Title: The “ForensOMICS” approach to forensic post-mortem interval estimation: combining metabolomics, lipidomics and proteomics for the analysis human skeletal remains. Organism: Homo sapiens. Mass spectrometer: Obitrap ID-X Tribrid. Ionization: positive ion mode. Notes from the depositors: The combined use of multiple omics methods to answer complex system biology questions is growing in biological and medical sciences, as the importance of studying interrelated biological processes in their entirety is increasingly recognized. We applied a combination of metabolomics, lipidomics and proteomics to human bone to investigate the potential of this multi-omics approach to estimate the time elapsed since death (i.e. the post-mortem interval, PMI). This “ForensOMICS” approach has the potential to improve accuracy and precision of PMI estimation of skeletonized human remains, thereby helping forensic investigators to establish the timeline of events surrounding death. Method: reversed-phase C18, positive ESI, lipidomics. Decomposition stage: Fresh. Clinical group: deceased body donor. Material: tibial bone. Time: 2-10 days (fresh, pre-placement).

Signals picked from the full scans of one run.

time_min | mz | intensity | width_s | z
7.20 | 913.676 | 2.4e6 | 8 | 1
7.20 | 838.678 | 2.3e6 | 23 | -
7.20 | 770.615 | 2.1e6 | 12 | -
7.20 | 832.635 | 1.2e6 | 10 | 1
7.20 | 809.634 | 1.1e6 | 9 | -
7.20 | 634.512 | 9.0e5 | 6 | -
7.20 | 871.666 | 8.5e5 | 10 | -
7.20 | 1017.757 | 8.3e5 | 12 | -
7.20 | 734.524 | 8.1e5 | 5 | -
7.20 | 452.360 | 7.7e5 | 17 | -
7.20 | 1011.828 | 7.5e5 | 14 | -
7.20 | 646.471 | 7.0e5 | 7 | -
7.20 | 810.604 | 5.8e5 | 4 | 1
7.20 | 1011.754 | 5.8e5 | 8 | -
7.20 | 801.587 | 5.1e5 | 8 | -
7.21 | 1038.820 | 2.9e6 | 11 | -
7.21 | 810.647 | 2.5e6 | 18 | -
7.21 | 1002.762 | 1.4e6 | 22 | -
7.21 | 1000.802 | 1.3e6 | 11 | 1
7.21 | 779.654 | 7.2e5 | 7 | -
7.21 | 814.637 | 5.9e5 | 17 | -
7.22 | 1007.797 | 2.3e6 | 17 | -
7.22 | 1040.833 | 2.1e6 | 12 | -
7.22 | 852.656 | 1.9e6 | 15 | -
7.22 | 984.806 | 1.9e6 | 12 | -
7.22 | 857.604 | 1.5e6 | 12 | -
7.22 | 696.543 | 1.5e6 | 5 | 1
7.22 | 861.670 | 1.5e6 | 5 | -
7.22 | 1043.775 | 7.6e5 | 9 | 1
7.22 | 611.526 | 6.7e5 | 7 | -
7.22 | 741.609 | 6.6e5 | 3 | -
7.22 | 914.758 | 5.6e5 | 11 | -
7.23 | 1066.851 | 1.6e6 | 9 | 1
7.23 | 1042.842 | 5.9e5 | 18 | -
7.24 | 378.360 | 7.3e5 | 14 | -
7.24 | 422.386 | 7.0e5 | 14 | -
7.25 | 1001.760 | 5.4e5 | 14 | -
7.26 | 959.734 | 6.4e5 | 7 | -
7.27 | 524.505 | 2.7e6 | 6 | 1
7.27 | 506.495 | 2.2e6 | 6 | 1
7.28 | 577.746 | 6.9e5 | 8 | -
7.28 | 622.107 | 5.1e5 | 3 | -
7.31 | 719.609 | 1.6e6 | 5 | 1
7.31 | 510.438 | 6.2e5 | 10 | -
7.31 | 996.810 | 1.9e6 | 19 | 1
7.31 | 786.647 | 1.6e6 | 5 | 1
7.31 | 770.652 | 1.5e6 | 6 | 1
7.31 | 814.677 | 1.4e6 | 6 | 1
7.31 | 798.683 | 1.2e6 | 6 | 1
7.31 | 603.536 | 8.7e5 | 6 | -
7.31 | 637.542 | 7.9e5 | 13 | -
7.31 | 632.527 | 7.6e5 | 5 | -
7.31 | 844.087 | 6.6e5 | 35 | -
7.31 | 619.531 | 6.4e5 | 10 | -
7.31 | 673.497 | 5.6e5 | 8 | -
7.31 | 1029.787 | 5.5e5 | 2 | -
7.31 | 946.156 | 5.1e5 | 5 | -
7.32 | 548.395 | 6.9e5 | 4 | -
7.32 | 765.609 | 5.2e5 | 3 | -
7.33 | 923.696 | 1.4e6 | 25 | -
7.33 | 536.505 | 6.2e5 | 4 | -
7.34 | 998.824 | 5.1e5 | 8 | -
7.35 | 965.709 | 1.4e6 | 21 | -
7.35 | 878.673 | 9.3e5 | 6 | 1
7.35 | 757.557 | 5.6e5 | 5 | -
7.35 | 832.670 | 5.5e5 | 10 | -
7.36 | 771.615 | 1.4e6 | 6 | -
7.36 | 1051.859 | 1.2e6 | 23 | -
7.36 | 843.585 | 9.2e5 | 3 | -
7.36 | 578.081 | 6.9e5 | 10 | -
7.36 | 727.028 | 6.0e5 | 17 | -
7.36 | 803.602 | 5.8e5 | 24 | -
7.36 | 1027.779 | 5.7e5 | 10 | -
7.36 | 920.690 | 5.4e5 | 30 | -
7.36 | 682.565 | 5.1e5 | 22 | -
7.37 | 722.559 | 7.0e5 | 9 | 1
7.37 | 607.431 | 6.6e5 | 7 | -
7.38 | 756.552 | 1.0e6 | 5 | -
7.38 | 824.698 | 8.9e5 | 13 | -
7.38 | 698.558 | 5.7e5 | 8 | 1
7.39 | 522.599 | 1.1e6 | 6 | -
7.39 | 790.558 | 6.8e5 | 7 | -
7.39 | 895.665 | 5.5e5 | 27 | -
7.42 | 1023.828 | 1.9e6 | 22 | -
7.42 | 797.671 | 1.3e6 | 11 | -
7.42 | 769.639 | 5.4e5 | 41 | -
7.43 | 891.713 | 2.4e6 | 25 | -
7.43 | 796.669 | 1.6e6 | 13 | -
7.43 | 538.521 | 1.5e6 | 5 | 1
7.43 | 854.708 | 1.0e6 | 22 | -
7.43 | 705.014 | 6.8e5 | 24 | -
7.43 | 791.596 | 6.0e5 | 7 | -
7.43 | 602.445 | 5.8e5 | 14 | -
7.43 | 660.988 | 5.7e5 | 21 | -
7.43 | 592.421 | 5.3e5 | 10 | -
7.43 | 1020.813 | 5.2e5 | 3 | -
7.43 | 828.686 | 6.5e5 | 24 | -
7.43 | 607.097 | 5.5e5 | 5 | -
7.44 | 782.569 | 2.6e6 | 5 | 1
7.44 | 753.591 | 2.1e6 | 5 | -
7.44 | 533.720 | 5.9e5 | 12 | 3
7.44 | 829.618 | 5.3e5 | 12 | 1
7.46 | 812.620 | 7.4e5 | 15 | -
7.48 | 1022.824 | 2.9e6 | 22 | -
7.48 | 852.656 | 1.0e6 | 7 | 1
7.48 | 708.579 | 7.3e5 | 27 | -
7.50 | 754.588 | 1.1e6 | 9 | 1
7.50 | 985.812 | 8.7e5 | 18 | -
7.50 | 827.644 | 6.4e5 | 24 | -
7.50 | 1027.778 | 5.4e5 | 15 | -
7.54 | 941.785 | 2.2e6 | 27 | 1
7.54 | 783.640 | 2.1e6 | 5 | -
7.54 | 1050.856 | 1.5e6 | 22 | -
7.54 | 851.681 | 1.4e6 | 18 | -
7.54 | 824.626 | 8.8e5 | 8 | 1
7.54 | 765.609 | 5.7e5 | 9 | -
7.55 | 798.610 | 8.5e5 | 7 | -
7.59 | 700.574 | 2.6e6 | 5 | 1
7.59 | 971.765 | 2.0e6 | 20 | -
7.59 | 790.622 | 1.1e6 | 8 | 1
7.59 | 1016.820 | 8.6e5 | 27 | -
7.59 | 756.599 | 7.7e5 | 8 | -
7.59 | 959.724 | 6.7e5 | 38 | -
7.59 | 804.638 | 6.6e5 | 16 | -
7.59 | 608.527 | 6.6e5 | 3 | -
7.59 | 505.893 | 6.2e5 | 28 | -
7.59 | 1020.770 | 5.4e5 | 9 | -
7.59 | 699.598 | 5.2e5 | 4 | -
7.59 | 729.605 | 5.2e5 | 5 | -
7.60 | 943.732 | 2.6e6 | 23 | -
7.60 | 949.716 | 1.4e6 | 28 | -
7.60 | 712.574 | 1.3e6 | 7 | 1
7.60 | 1034.860 | 8.5e5 | 10 | 1
7.60 | 841.660 | 7.5e5 | 11 | -
7.60 | 563.469 | 7.2e5 | 4 | -
7.60 | 607.097 | 5.6e5 | 8 | -
7.61 | 592.421 | 6.4e5 | 13 | -
7.61 | 577.746 | 6.1e5 | 15 | -
7.62 | 818.653 | 1.4e6 | 9 | 1
7.62 | 840.657 | 1.2e6 | 15 | -
7.62 | 849.701 | 9.0e5 | 25 | -
7.62 | 921.684 | 8.2e5 | 14 | 1
7.62 | 469.395 | 7.5e5 | 14 | -
7.62 | 901.728 | 7.1e5 | 24 | -
7.62 | 836.590 | 7.0e5 | 16 | -
7.62 | 858.605 | 6.0e5 | 20 | -
7.62 | 547.474 | 5.9e5 | 8 | -
7.62 | 1184.848 | 5.8e5 | 35 | -
7.62 | 1018.829 | 5.5e5 | 10 | -
7.62 | 866.100 | 5.3e5 | 28 | -
7.62 | 1010.753 | 5.0e5 | 8 | -
7.63 | 702.538 | 3.4e6 | 4 | -
7.63 | 884.719 | 2.9e6 | 18 | 1
7.63 | 850.679 | 2.5e6 | 16 | -
7.63 | 994.827 | 1.8e6 | 14 | 1
7.63 | 615.489 | 1.7e6 | 3 | -
7.63 | 571.463 | 1.7e6 | 19 | -
7.63 | 738.590 | 1.6e6 | 8 | 1
7.63 | 809.657 | 1.6e6 | 6 | -
7.63 | 888.694 | 1.5e6 | 10 | -
7.63 | 540.449 | 1.5e6 | 4 | -
7.63 | 1080.800 | 1.4e6 | 5 | -
7.63 | 792.637 | 1.3e6 | 26 | 1
7.63 | 969.816 | 1.3e6 | 16 | -
7.63 | 770.552 | 1.2e6 | 6 | -
7.63 | 1124.827 | 1.2e6 | 12 | 1
7.63 | 1006.832 | 1.2e6 | 17 | 1
7.63 | 1052.767 | 1.0e6 | 6 | -
7.63 | 557.447 | 9.7e5 | 12 | -
7.63 | 876.661 | 8.6e5 | 8 | -
7.63 | 584.439 | 8.6e5 | 14 | -
7.63 | 690.497 | 8.6e5 | 7 | -
7.63 | 794.615 | 8.4e5 | 20 | 1
7.63 | 1043.853 | 8.1e5 | 18 | -
7.63 | 964.717 | 8.0e5 | 19 | -
7.63 | 879.614 | 7.9e5 | 3 | -
7.63 | 672.528 | 7.7e5 | 11 | -
7.63 | 672.492 | 7.0e5 | 39 | -
7.63 | 952.813 | 6.8e5 | 26 | -
7.63 | 1020.812 | 6.6e5 | 7 | -
7.63 | 466.412 | 6.6e5 | 22 | -
7.63 | 924.142 | 6.4e5 | 10 | -
7.63 | 722.595 | 6.2e5 | 8 | -
7.63 | 1048.838 | 6.0e5 | 16 | 1
7.63 | 716.518 | 5.8e5 | 28 | -
7.63 | 684.566 | 5.7e5 | 3 | -
7.63 | 866.671 | 5.6e5 | 25 | -
7.63 | 734.595 | 5.2e5 | 25 | -
7.64 | 783.619 | 5.7e5 | 12 | -
7.65 | 794.652 | 1.6e6 | 20 | -
7.66 | 917.728 | 3.6e6 | 18 | -
7.66 | 808.631 | 2.2e6 | 22 | -
7.66 | 748.585 | 1.3e6 | 5 | 1
7.66 | 780.600 | 1.1e6 | 15 | 1
7.66 | 820.668 | 1.0e6 | 23 | -
7.66 | 940.711 | 8.6e5 | 7 | -
7.66 | 1072.310 | 7.1e5 | 5 | 1
7.66 | 838.640 | 6.1e5 | 23 | 1
7.66 | 906.742 | 5.6e5 | 14 | -
7.68 | 795.655 | 1.0e6 | 16 | -
7.68 | 1019.770 | 7.5e5 | 23 | -
7.68 | 563.405 | 6.2e5 | 4 | -
7.69 | 1014.818 | 2.4e6 | 19 | 1
7.69 | 1042.848 | 1.6e6 | 13 | -
7.69 | 582.511 | 1.3e6 | 10 | 1
7.69 | 966.719 | 1.2e6 | 32 | -
7.69 | 806.616 | 1.1e6 | 8 | 1
7.69 | 875.716 | 1.0e6 | 19 | -
7.69 | 985.736 | 6.4e5 | 11 | -
7.69 | 658.477 | 5.6e5 | 14 | -
7.70 | 828.657 | 1.2e6 | 7 | 1
7.70 | 749.041 | 5.5e5 | 4 | -
7.71 | 1004.818 | 7.5e5 | 16 | -
7.72 | 700.573 | 1.1e6 | 5 | 1
7.72 | 1068.867 | 9.0e5 | 20 | -
7.72 | 928.760 | 8.6e5 | 23 | -
7.72 | 745.625 | 6.6e5 | 4 | -
7.73 | 638.610 | 9.1e5 | 5 | 1
7.74 | 915.693 | 1.6e6 | 14 | -
7.74 | 1041.839 | 1.4e6 | 16 | -
7.74 | 698.595 | 1.2e6 | 8 | 1
7.74 | 900.731 | 1.1e6 | 7 | -
7.75 | 854.673 | 3.2e6 | 8 | 1
7.75 | 560.503 | 3.1e6 | 4 | 1
7.75 | 1076.035 | 1.5e6 | 4 | 1
7.75 | 887.734 | 9.0e5 | 22 | -
7.75 | 726.626 | 7.8e5 | 8 | -
7.75 | 714.590 | 7.6e5 | 8 | 1
7.75 | 577.746 | 6.4e5 | 13 | -
7.75 | 583.579 | 5.9e5 | 4 | -
7.75 | 502.500 | 5.7e5 | 4 | -
7.75 | 932.760 | 5.6e5 | 16 | -
7.75 | 1098.016 | 5.3e5 | 3 | -
7.75 | 776.608 | 5.1e5 | 10 | -
7.76 | 914.709 | 8.5e5 | 10 | -
7.76 | 820.631 | 7.5e5 | 9 | -
7.76 | 942.740 | 2.9e6 | 19 | -
7.76 | 754.619 | 2.6e6 | 11 | 1
7.76 | 736.611 | 2.1e6 | 6 | -
7.76 | 842.709 | 1.1e6 | 7 | 1
7.76 | 1069.871 | 8.0e5 | 7 | -
7.77 | 610.186 | 3.6e6 | 5 | 1
7.77 | 770.616 | 1.7e6 | 10 | -
7.77 | 781.669 | 1.4e6 | 5 | -
7.77 | 668.621 | 1.1e6 | 5 | 1
7.77 | 566.480 | 1.1e6 | 5 | -
7.77 | 753.641 | 1.1e6 | 5 | -
7.77 | 765.608 | 5.9e5 | 10 | -
7.78 | 594.511 | 1.1e6 | 5 | 1
7.78 | 1005.820 | 6.0e5 | 15 | -
7.80 | 764.606 | 1.0e6 | 10 | -
7.81 | 752.641 | 1.1e6 | 7 | -
7.81 | 748.584 | 8.0e5 | 6 | -
7.81 | 573.490 | 7.0e5 | 7 | -
7.82 | 809.635 | 1.2e6 | 5 | -
7.82 | 810.684 | 1.1e6 | 8 | -
7.82 | 740.606 | 1.0e6 | 10 | 1
7.82 | 829.685 | 5.9e5 | 3 | -
7.83 | 998.825 | 2.8e6 | 12 | -
7.83 | 718.577 | 2.7e6 | 6 | 1
7.83 | 724.611 | 1.8e6 | 7 | 1
7.83 | 849.665 | 1.0e6 | 6 | -
7.83 | 812.620 | 5.7e5 | 4 | -
7.83 | 873.682 | 5.5e5 | 8 | -
7.83 | 978.830 | 5.4e5 | 4 | -
7.84 | 781.640 | 1.6e6 | 7 | -
7.84 | 782.652 | 1.5e6 | 11 | 1
7.85 | 834.647 | 2.2e6 | 8 | 1
7.85 | 546.526 | 8.9e5 | 6 | -
7.85 | 534.054 | 5.5e5 | 4 | -
7.87 | 807.685 | 1.4e6 | 7 | -
7.87 | 836.700 | 1.0e6 | 7 | 1
7.87 | 1007.833 | 8.5e5 | 5 | -
7.87 | 756.537 | 8.4e5 | 8 | -
7.87 | 846.684 | 6.7e5 | 12 | -
7.87 | 811.688 | 5.6e5 | 8 | -
7.88 | 976.818 | 3.6e6 | 12 | 1
7.88 | 780.637 | 3.5e6 | 7 | -
7.88 | 993.817 | 3.2e6 | 21 | -
7.88 | 866.709 | 3.0e6 | 18 | -
7.88 | 975.807 | 2.8e6 | 7 | -
7.88 | 992.745 | 2.3e6 | 14 | 1
7.88 | 808.669 | 2.1e6 | 8 | 1
7.88 | 564.537 | 1.7e6 | 5 | 1
7.88 | 825.700 | 1.6e6 | 8 | -
7.88 | 726.526 | 1.5e6 | 17 | -
7.88 | 999.828 | 1.5e6 | 13 | 1
7.88 | 1052.871 | 1.5e6 | 9 | 1
7.88 | 774.603 | 1.4e6 | 6 | 1
7.88 | 906.777 | 1.2e6 | 7 | 1
7.88 | 1029.794 | 1.0e6 | 12 | -
7.88 | 779.655 | 9.4e5 | 10 | -
7.88 | 929.747 | 8.1e5 | 11 | -
7.88 | 925.790 | 7.9e5 | 7 | -
7.88 | 900.698 | 6.8e5 | 7 | -
7.88 | 932.794 | 6.7e5 | 5 | -
7.88 | 749.614 | 6.5e5 | 7 | -
7.88 | 1004.819 | 6.4e5 | 5 | -
7.88 | 996.817 | 5.9e5 | 7 | -
7.88 | 842.709 | 5.9e5 | 5 | -
7.88 | 1184.848 | 5.6e5 | 8 | -
7.88 | 1053.771 | 5.5e5 | 13 | -
7.88 | 745.625 | 3.2e6 | 6 | 1
7.88 | 744.591 | 2.3e6 | 4 | 1
7.88 | 839.681 | 1.5e6 | 9 | -
7.88 | 540.412 | 9.9e5 | 8 | -
7.88 | 800.653 | 6.3e5 | 12 | -
7.88 | 482.371 | 6.0e5 | 23 | -
7.88 | 846.647 | 5.6e5 | 14 | -
7.88 | 1046.790 | 5.3e5 | 11 | -
7.89 | 758.616 | 6.2e5 | 7 | -
7.89 | 793.670 | 5.4e5 | 3 | -
7.89 | 1010.753 | 5.2e5 | 6 | -
7.90 | 940.723 | 7.6e5 | 7 | -
7.90 | 563.405 | 5.7e5 | 10 | -
7.91 | 710.595 | 1.1e6 | 4 | 1
7.91 | 755.654 | 6.7e5 | 3 | -
7.91 | 957.691 | 5.3e5 | 11 | -
7.92 | 813.576 | 2.1e6 | 22 | 2
7.92 | 948.720 | 1.2e6 | 8 | -
7.92 | 1037.776 | 1.1e6 | 10 | -
7.92 | 790.623 | 7.6e5 | 5 | -
7.92 | 750.523 | 6.9e5 | 6 | -
7.92 | 683.001 | 5.9e5 | 6 | -
7.92 | 615.457 | 3.6e6 | 15 | -
7.92 | 512.417 | 3.6e6 | 11 | 1
7.92 | 791.562 | 3.3e6 | 11 | 2
7.92 | 556.443 | 3.3e6 | 26 | -
7.92 | 784.632 | 3.1e6 | 11 | 1
7.92 | 637.972 | 3.0e6 | 12 | -
7.92 | 468.391 | 3.0e6 | 29 | -
7.92 | 770.051 | 3.0e6 | 13 | 1
7.92 | 773.540 | 2.8e6 | 5 | 1
7.92 | 689.494 | 2.6e6 | 18 | 2
7.92 | 644.497 | 2.4e6 | 15 | -
7.92 | 645.468 | 2.3e6 | 16 | 2
7.92 | 835.588 | 2.2e6 | 5 | 2
7.92 | 623.454 | 2.2e6 | 14 | 2
7.92 | 733.520 | 2.2e6 | 5 | 1
7.92 | 667.983 | 2.1e6 | 13 | -
7.92 | 424.365 | 2.1e6 | 12 | 1
7.92 | 712.009 | 2.0e6 | 22 | -
7.92 | 722.529 | 1.9e6 | 7 | 1
7.92 | 755.533 | 1.9e6 | 14 | 2
7.92 | 579.428 | 1.6e6 | 10 | -
7.92 | 731.493 | 1.6e6 | 7 | 1
7.92 | 880.116 | 1.5e6 | 3 | -
7.92 | 777.546 | 1.4e6 | 7 | 2
7.92 | 821.572 | 1.4e6 | 3 | 1
7.92 | 707.496 | 1.4e6 | 7 | -
7.92 | 751.556 | 1.4e6 | 4 | 1
7.92 | 799.560 | 1.2e6 | 10 | 2
7.92 | 1008.741 | 1.2e6 | 6 | -
7.92 | 703.543 | 1.2e6 | 6 | -
7.92 | 721.509 | 1.2e6 | 4 | -
7.92 | 858.103 | 1.1e6 | 19 | 2
7.92 | 844.087 | 7.9e5 | 6 | -
7.92 | 1169.857 | 7.6e5 | 7 | -
7.92 | 902.129 | 7.6e5 | 8 | -
7.92 | 834.614 | 7.5e5 | 6 | -
7.92 | 865.598 | 7.5e5 | 5 | 2
7.92 | 815.080 | 6.8e5 | 5 | -
7.92 | 888.114 | 6.5e5 | 3 | -
7.92 | 658.477 | 6.3e5 | 6 | -
7.92 | 1140.822 | 6.2e5 | 41 | -
7.92 | 727.027 | 6.1e5 | 21 | -
7.92 | 817.645 | 6.0e5 | 11 | -
7.92 | 920.689 | 5.8e5 | 4 | -
7.92 | 576.413 | 5.7e5 | 8 | -
7.92 | 780.595 | 5.5e5 | 6 | -
7.93 | 607.393 | 9.7e5 | 5 | -
7.94 | 685.437 | 3.1e6 | 5 | 1
7.94 | 572.434 | 6.3e5 | 14 | -
7.94 | 800.563 | 5.7e5 | 31 | -
7.95 | 706.498 | 1.9e6 | 4 | -
7.95 | 800.625 | 7.5e5 | 3 | -
7.96 | 736.611 | 2.9e6 | 6 | 1
7.96 | 779.624 | 1.7e6 | 18 | -
7.96 | 658.668 | 8.4e5 | 2 | -
7.96 | 668.297 | 7.4e5 | 3 | -
7.96 | 672.542 | 7.3e5 | 4 | -
7.96 | 593.090 | 5.5e5 | 4 | -
7.98 | 602.444 | 6.3e5 | 9 | -
7.99 | 781.668 | 1.4e6 | 6 | 1
7.99 | 684.542 | 8.9e5 | 7 | 1
7.99 | 548.730 | 5.8e5 | 14 | -
8.00 | 880.688 | 2.3e6 | 19 | -
8.00 | 881.691 | 2.1e6 | 24 | -
8.00 | 848.662 | 2.0e6 | 7 | -
8.00 | 926.719 | 2.0e6 | 17 | -
8.00 | 901.627 | 1.1e6 | 3 | -
8.00 | 380.339 | 7.2e5 | 6 | -
8.00 | 887.612 | 6.2e5 | 5 | -
8.00 | 952.806 | 5.7e5 | 3 | -
8.00 | 775.549 | 5.6e5 | 7 | -
8.00 | 658.477 | 5.1e5 | 19 | -
8.00 | 807.684 | 2.3e6 | 9 | -
8.00 | 842.672 | 1.1e6 | 13 | 1
8.00 | 1010.857 | 7.7e5 | 10 | -
8.00 | 983.702 | 6.9e5 | 13 | -
